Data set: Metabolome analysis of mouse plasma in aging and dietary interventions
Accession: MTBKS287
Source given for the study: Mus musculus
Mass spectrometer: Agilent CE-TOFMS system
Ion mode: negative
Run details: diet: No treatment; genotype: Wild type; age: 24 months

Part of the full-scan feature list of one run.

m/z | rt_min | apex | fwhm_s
121.143 | 6.29 | 2.9e3 | 6
61.335 | 6.29 | 2.0e3 | 8
58.616 | 6.30 | 3.8e3 | 9
72.997 | 6.30 | 1.5e3 | 5
60.767 | 6.33 | 3.0e3 | 4
61.600 | 6.33 | 1.8e3 | 5
194.988 | 6.34 | 2.7e3 | 4
60.148 | 6.35 | 7.1e3 | 7
61.390 | 6.35 | 1.8e3 | 5
118.589 | 6.35 | 1.7e3 | 6
121.624 | 6.35 | 1.6e3 | 5
344.983 | 6.35 | 1.5e3 | 8
73.030 | 6.35 | 1.4e3 | 55
94.995 | 6.36 | 1.6e3 | 8
62.066 | 6.36 | 1.4e3 | 6
106.025 | 6.37 | 1.9e3 | 9
118.933 | 6.37 | 1.7e3 | 8
77.023 | 6.37 | 1.5e3 | 11
66.000 | 6.37 | 1.4e3 | 5
62.031 | 6.38 | 2.5e3 | 5
682.023 | 6.38 | 1.8e3 | 33
121.765 | 6.38 | 1.4e3 | 6
121.816 | 6.38 | 1.4e3 | 7
61.911 | 6.39 | 1.4e3 | 6
92.313 | 6.40 | 3.4e3 | 5
106.021 | 6.40 | 2.0e3 | 13
61.090 | 6.43 | 3.1e3 | 9
122.041 | 6.43 | 2.7e3 | 5
61.408 | 6.44 | 1.8e3 | 6
119.961 | 6.45 | 6.7e3 | 6
61.217 | 6.45 | 2.2e3 | 6
121.951 | 6.47 | 1.3e3 | 6
60.826 | 6.48 | 2.7e3 | 7
58.811 | 6.49 | 4.2e3 | 7
58.540 | 6.49 | 2.9e3 | 7
72.994 | 6.49 | 1.6e3 | 30
60.872 | 6.51 | 2.6e3 | 7
61.349 | 6.51 | 2.0e3 | 9
121.598 | 6.51 | 1.6e3 | 5
61.508 | 6.52 | 1.8e3 | 6
